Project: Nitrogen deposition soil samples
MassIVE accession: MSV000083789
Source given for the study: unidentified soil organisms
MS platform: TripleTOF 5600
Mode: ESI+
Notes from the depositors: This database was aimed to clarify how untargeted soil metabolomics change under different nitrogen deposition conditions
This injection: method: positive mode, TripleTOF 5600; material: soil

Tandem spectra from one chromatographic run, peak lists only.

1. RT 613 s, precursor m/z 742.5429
184.0734:6 217.1982:7 293.2144:5 309.2353:33 311.2654:59 384.3262:32 401.3534:30 545.4473:67 545.4707:15 563.4648:41 665.5703:28 665.5963:100 665.6318:22 683.5914:12 683.6116:24 683.6342:41 725.5804:42 742.5326:25

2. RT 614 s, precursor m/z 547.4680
95.0810:4 529.5135:3 547.4619:100

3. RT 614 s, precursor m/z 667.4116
90.9778:8 100.1144:10 367.2963:10 382.3533:8 383.3911:10 384.3209:13 386.3455:23 401.3548:21 599.4150:100 599.4450:45 621.3835:20 631.6163:7 648.6440:14 649.4987:10 649.5760:7 649.6072:17 649.6489:93 667.4097:21

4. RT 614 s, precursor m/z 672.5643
165.0901:92 372.3226:27 385.3289:42 390.3475:19 402.3420:35 427.3536:24 429.3748:28 582.5292:59 600.5172:53 609.4694:24 609.4965:73 618.5593:24 619.5274:20 654.5678:50 654.5969:100 654.6141:23 654.6312:33 672.5688:56

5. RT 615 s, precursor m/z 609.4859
111.0434:8 165.0919:100 181.1205:23 203.1065:13 217.1242:13 334.2424:11 352.2478:8 355.0748:12 361.2898:8 409.3538:8 427.3486:30 429.3622:10 573.4951:12 574.4382:27 574.4775:8 591.5235:24 592.4609:41 609.4819:44

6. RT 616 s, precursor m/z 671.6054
105.0699:4 355.2999:4 372.3247:29 384.3288:17 389.3520:10 389.3745:3 401.3537:11 653.5895:100 671.5961:27

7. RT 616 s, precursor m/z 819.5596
118.1236:5 401.3546:18 801.5763:100

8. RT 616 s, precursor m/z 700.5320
131.0850:3 276.2657:7 355.2948:4 384.3250:44 401.3521:25 520.4763:4 646.5967:4 665.5897:100 682.5117:15 682.5829:3 683.5386:5 683.6091:33

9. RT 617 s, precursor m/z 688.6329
105.0710:5 372.3217:32 384.3342:15 386.3444:8 387.3396:14 389.3424:14 401.3540:20 403.3568:4 508.4757:10 526.4868:12 579.4852:6 652.5568:16 653.5907:100 670.5203:7 670.6128:13 670.6583:5 671.6011:33 671.6509:5

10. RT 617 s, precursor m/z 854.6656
95.0837:10 121.1002:15 137.1354:16 243.2180:13 261.2232:14 309.2421:12 311.2587:100 335.2544:68 335.2827:12 337.2563:6 337.2759:19 571.4568:53 571.4813:53 577.5104:10 589.4543:12 589.4956:12 819.6159:29 819.6924:15

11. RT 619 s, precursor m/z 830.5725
80.0498:100 241.2021:16 241.2215:16 265.2529:10 282.2770:25 381.2820:12 407.3813:16 468.4128:24 500.4141:18 552.5154:31 570.5148:24 588.5092:44 589.5175:19 613.4004:20 665.6208:10 772.5101:56 812.6469:17 830.5696:23

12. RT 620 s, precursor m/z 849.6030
144.0714:6 366.3026:7 371.2220:7 378.3010:15 394.4035:24 394.4264:8 411.3627:17 426.3032:5 433.3295:8 659.5828:15 659.6324:29 669.5145:7 669.5477:33 687.5598:27 831.5881:22 831.6190:18 841.1641:15 849.6143:100

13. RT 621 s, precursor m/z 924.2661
121.0667:4 221.0842:6 223.0665:7 266.9986:17 281.0507:23 297.0801:4 341.0185:33 355.0690:92 371.1008:78 411.3609:12 415.0378:8 429.0870:66 445.1115:36 503.0937:6 503.1192:4 889.2278:26 889.2598:14 924.2568:100

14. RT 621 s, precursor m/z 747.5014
356.3047:4 384.3247:20 385.3232:27 401.3416:10 402.3489:16 665.5844:5 665.6008:13 666.5892:100 684.5691:4 684.5955:12 701.6237:3 702.6172:55 702.6672:4

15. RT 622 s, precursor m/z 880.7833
121.0674:3 175.1105:4 411.3602:100 412.3512:11 433.3468:47 470.4296:25 827.6796:9 843.6064:10

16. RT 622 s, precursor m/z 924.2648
221.0839:6 223.0634:7 266.9992:10 281.0478:22 297.0833:4 341.0152:27 355.0685:100 371.1004:68 415.0346:8 429.0853:77 445.1139:41 503.1088:13 519.1368:21 889.2092:23 889.2578:8 924.2598:61

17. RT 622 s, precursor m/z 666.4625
355.3055:12 367.3772:13 381.3817:24 382.3807:10 383.3949:13 384.3307:11 384.4002:18 385.3213:15 402.3544:11 495.2626:42 551.3256:46 607.3917:45 607.4223:8 629.3743:11 648.5812:28 648.6188:42 648.6420:100 666.4567:61

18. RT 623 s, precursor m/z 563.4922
109.1000:2 156.0784:1 173.0792:4 174.0813:6 219.1007:1 282.2761:8 546.2613:14 563.4927:100

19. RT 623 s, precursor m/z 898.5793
330.1659:3 377.2469:2 421.3513:2 755.5490:5 755.5607:3 845.6172:1 880.6318:4 881.6310:2 881.6842:4 898.5885:100

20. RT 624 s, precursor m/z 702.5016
105.0704:3 355.2993:4 356.3017:3 384.3249:32 385.3286:32 386.3402:18 401.3509:21 402.3537:26 403.3657:8 639.5817:4 666.5975:100 667.6096:49 684.6091:15 685.6214:18

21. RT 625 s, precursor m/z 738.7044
133.1020:3 423.2892:6 549.4750:4 660.6601:10 677.6862:13 685.5222:11 685.6221:5 703.4951:8 703.6371:16 703.6761:100 720.4958:8 720.6266:14 720.6713:16 720.7019:16 738.6992:26

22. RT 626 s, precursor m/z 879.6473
116.9695:9 195.0360:100 386.3329:6 667.6073:26 667.6350:5 685.6227:29 685.6627:4 879.6553:62

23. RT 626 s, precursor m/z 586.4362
306.1224:9 362.1848:21 418.2474:39 474.3085:100 530.3682:59 586.4329:59

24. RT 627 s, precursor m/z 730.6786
384.3254:24 386.3412:33 401.3525:18 403.3669:19 667.6098:100 668.6074:5 685.6208:35 707.6016:27 730.6808:12

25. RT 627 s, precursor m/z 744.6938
384.3249:10 386.3401:35 401.3525:17 403.3673:15 667.6104:100 685.6222:38 744.6933:19

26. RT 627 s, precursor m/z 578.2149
60.0828:100 71.0840:7 81.0698:16 99.0841:9 133.0845:15 135.1196:10 167.9913:17 311.2577:15 542.4567:20 560.4935:41 578.2109:73

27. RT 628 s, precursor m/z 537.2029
73.0488:8 147.0663:26 148.0671:11 207.0326:5 221.0846:8 222.0855:6 265.0211:6 266.0206:6 281.0513:85 282.0517:100 326.9662:14 327.9662:20 341.0177:7 342.0185:14 415.0360:8 416.0367:28 504.1069:29 520.1384:17

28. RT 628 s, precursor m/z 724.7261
100.1130:4 364.3508:4 366.3760:4 381.3862:19 383.4003:21 647.6387:100 665.6532:67 666.6699:4

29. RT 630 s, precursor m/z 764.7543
366.3679:3 381.3817:10 383.3983:16 575.4929:6 647.6392:100 665.6472:87 724.5942:23

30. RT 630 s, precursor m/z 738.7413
74.0983:7 381.3784:12 383.3961:9 411.3534:4 549.4828:4 647.6390:100 665.6521:99 685.5820:4 720.6033:3 721.5724:6

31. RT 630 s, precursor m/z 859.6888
195.0363:24 381.3838:7 383.3981:7 647.6355:100 665.6509:88

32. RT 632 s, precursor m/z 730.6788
384.3260:26 386.3421:37 401.3513:18 403.3655:19 667.6108:100 685.6219:37 694.6282:4 724.5876:4 724.6105:6 730.6799:11

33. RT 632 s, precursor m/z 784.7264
100.1128:9 145.1036:4 355.2934:5 384.3179:26 384.3348:11 386.3348:81 401.3491:16 401.3653:4 403.3640:17 553.5026:4 604.5045:4 604.5432:12 667.6000:100 667.6362:24 685.5854:3 685.6298:40 784.7209:42

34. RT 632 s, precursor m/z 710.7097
100.1122:5 364.3623:5 366.3799:4 381.3818:14 383.3983:13 629.6294:4 647.6393:100 665.6526:66

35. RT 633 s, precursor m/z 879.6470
116.9659:4 195.0368:100 381.3953:20 403.3650:8 528.4677:17 645.6226:24 645.6423:3 649.6376:6 667.6240:27 685.6200:62 726.5694:13 879.6535:69

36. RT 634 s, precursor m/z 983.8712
145.0991:3 159.1218:4 300.2418:3 355.2953:5 367.3068:8 384.3250:51 385.3276:7 386.3396:4 401.3476:31 665.5883:100 667.5880:3 683.6053:12 947.8604:4 947.8796:4 965.8511:30 983.8742:100

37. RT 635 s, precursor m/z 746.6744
355.2963:4 384.3238:47 401.3499:35 665.5939:100 666.5932:3 669.6158:12 683.6027:17 687.6172:4 693.6252:5 701.6167:48 746.6706:9

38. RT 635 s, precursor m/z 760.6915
355.3037:3 384.3238:33 395.3653:4 401.3506:27 665.5923:100 683.6039:16 701.6142:52

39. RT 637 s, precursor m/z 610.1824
73.0482:9 147.0658:6 221.0835:30 250.9621:5 266.9931:19 281.0502:20 305.2284:8 326.9696:4 355.0685:100 362.3243:6 400.9831:18 415.0347:11 575.4535:8 577.1144:4 592.5327:7 592.5723:5 592.5877:4 610.1831:73

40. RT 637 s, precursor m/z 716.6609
384.3241:89 386.3349:46 401.3594:26 403.3589:58 536.4918:23 561.4775:92 639.5859:39 657.5831:32 667.5825:32 667.6105:100 680.6176:32 681.5821:89 681.6101:41 685.6017:39 685.6215:30 698.5442:74 698.6047:45 699.6245:37

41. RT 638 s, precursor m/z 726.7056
100.1115:9 292.2667:12 381.3541:5 381.3781:28 381.4051:3 394.3145:6 546.4703:7 645.6027:51 645.6298:100 649.6423:6 663.5674:18 663.6356:55 663.6649:9 681.6417:100 708.5156:20 709.5222:4

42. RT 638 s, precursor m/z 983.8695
381.3876:5 384.3241:25 401.3517:23 645.6095:6 665.5911:86 666.5765:4 683.5983:16 947.8606:4 965.8672:15 965.9078:7 983.8654:100

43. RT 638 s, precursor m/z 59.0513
41.0463:13 42.0172:6 43.0203:100 44.0306:8 59.0491:6

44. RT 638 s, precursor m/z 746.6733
355.3009:5 384.3235:41 401.3517:35 665.5933:100 669.6023:4 669.6204:5 683.6018:20 701.6119:58 711.6316:3 746.6727:7

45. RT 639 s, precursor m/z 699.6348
105.0704:7 145.1003:4 262.2504:3 354.3446:3 384.3244:26 400.3572:43 401.3544:16 417.3818:18 550.6118:5 663.5737:12 663.6086:4 664.5928:3 665.6026:10 681.5691:7 681.6201:100 681.6902:5 682.5880:7 699.6304:30

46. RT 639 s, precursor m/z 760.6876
355.3015:8 384.3255:52 395.3699:7 401.3490:40 647.5947:4 665.5970:100 666.5765:5 683.6058:30 701.6146:72 760.6953:12

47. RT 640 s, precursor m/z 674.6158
105.0696:10 107.0514:3 131.0858:5 133.0647:4 281.2486:9 355.3019:6 358.3102:39 375.3334:20 384.3245:23 401.3608:10 494.4857:8 638.5691:4 639.5854:100 657.5797:30

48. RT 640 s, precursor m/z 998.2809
223.0611:13 281.0498:25 297.0872:8 341.0203:27 355.0698:80 371.1006:57 429.0904:56 445.1194:50 497.3039:9 503.1010:20 519.1243:19 663.5653:9 663.5804:12 775.5121:43 775.5364:12 963.2416:37 981.8523:20 998.2925:100

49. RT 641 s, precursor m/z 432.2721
46.0673:3 46.0750:9 60.0835:100 89.0582:8 119.0880:44 135.0800:26 432.2692:56

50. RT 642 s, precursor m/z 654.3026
107.0512:9 133.0625:7 135.0826:3 145.0603:4 147.0760:4 149.0273:6 159.0806:7 161.0589:4 163.0737:19 189.0944:2 325.1361:4 325.1578:3 339.2896:10 355.2890:6 601.5217:2 619.5119:21 619.5717:2 654.3029:100

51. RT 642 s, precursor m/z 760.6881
355.2961:3 384.3248:31 395.3689:3 401.3546:36 665.5937:100 665.6584:4 683.6064:19 699.4221:5 701.5709:3 701.6153:61 760.6887:16

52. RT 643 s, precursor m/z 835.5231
750.4986:7 750.5425:100 835.5295:12

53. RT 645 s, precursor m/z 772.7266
313.2711:19 314.2749:16 337.2718:18 338.2778:22 339.2815:15 386.3377:36 403.3682:17 412.3564:12 429.3826:15 574.4835:12 575.4896:28 593.5007:16 626.5721:13 665.5912:12 667.6044:11 695.6398:100 713.6516:38 772.7236:33

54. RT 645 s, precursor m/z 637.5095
100.1087:6 334.2415:9 338.3530:10 355.3690:31 364.3567:8 381.3812:14 381.3948:3 407.2792:9 465.3203:5 560.4978:11 584.4765:11 602.4763:6 619.5901:64 619.6160:100 620.4974:14

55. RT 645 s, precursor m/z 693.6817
100.1144:5 383.3879:3 383.4061:7 409.4116:27 411.3899:12 429.3730:6 675.6661:100

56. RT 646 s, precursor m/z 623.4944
334.2312:20 352.2366:23 588.4610:70 606.4568:28 606.4924:14 623.4924:100

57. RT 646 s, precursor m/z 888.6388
298.3106:8 316.3146:3 316.3347:7 548.5378:100 566.5308:47 566.5502:97 724.5832:5 742.5579:50 742.5900:58

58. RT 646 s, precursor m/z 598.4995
309.2447:100 356.2151:12 409.3698:10 409.3941:17 454.4164:14

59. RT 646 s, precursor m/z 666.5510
100.1128:4 364.3627:3 366.3778:4 381.3863:7 382.3836:10 383.3987:6 384.4026:10 385.3235:4 648.6442:100

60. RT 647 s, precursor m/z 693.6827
97.0697:3 100.1140:4 121.1074:5 366.3753:5 383.4005:10 392.3694:5 392.3878:6 409.4215:25 413.3647:5 414.3791:5 419.3218:4 675.6684:100 675.7185:4 693.6793:47
